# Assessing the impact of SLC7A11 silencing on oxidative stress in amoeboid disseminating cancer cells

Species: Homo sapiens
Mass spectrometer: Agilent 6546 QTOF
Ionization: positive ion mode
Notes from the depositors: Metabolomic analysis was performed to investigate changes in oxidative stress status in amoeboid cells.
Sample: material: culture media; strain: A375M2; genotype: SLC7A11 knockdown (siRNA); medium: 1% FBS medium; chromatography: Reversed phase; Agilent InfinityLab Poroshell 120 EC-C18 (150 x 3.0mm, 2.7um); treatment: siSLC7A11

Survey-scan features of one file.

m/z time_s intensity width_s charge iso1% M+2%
313.884 161 9.3e3 4 - - -
508.820 161 9.1e3 3 - - -
206.928 161 8.7e3 4 - - -
321.872 161 8.5e3 4 - - -
818.700 161 8.5e3 4 - - -
516.806 161 7.0e3 4 - - -
120.953 161 6.5e3 6 - - -
332.856 162 2.8e4 8 - - -
185.892 162 2.8e4 5 - - -
233.890 162 2.7e4 5 - - -
340.844 162 2.1e4 7 - - -
177.903 162 1.5e4 4 - - -
642.736 162 1.3e4 6 - - -
136.930 162 1.0e4 20 - - -
450.809 162 1.0e4 9 - - -
218.888 162 9.6e3 6 - - -
217.913 162 9.0e3 4 - - -
447.798 162 8.5e3 4 - - -
432.819 162 8.4e3 5 - - -
200.899 162 8.0e3 7 - - -
323.851 162 7.8e3 3 - - -
136.921 162 7.1e3 5 - - -
122.912 162 6.8e3 8 - - -
331.840 162 6.5e3 4 - - -
208.908 162 6.4e3 8 - - -
117.930 163 5.0e4 8 - - -
224.885 163 3.3e4 6 - - -
100.963 163 3.2e4 14 1 13 16
109.942 163 3.1e4 8 - - -
236.886 163 3.0e4 13 - - -
216.896 163 2.8e4 5 2 14 -
126.935 163 2.3e4 6 - - -
225.902 163 1.7e4 6 2 24 -
466.773 163 1.6e4 6 - - -
351.830 163 1.5e4 6 2 22 -
512.778 163 1.3e4 7 - - -
458.784 163 1.3e4 7 1 27 -
496.800 163 1.0e4 13 1 30 32
320.851 163 8.8e3 7 - - -
352.826 163 7.0e3 5 - - -
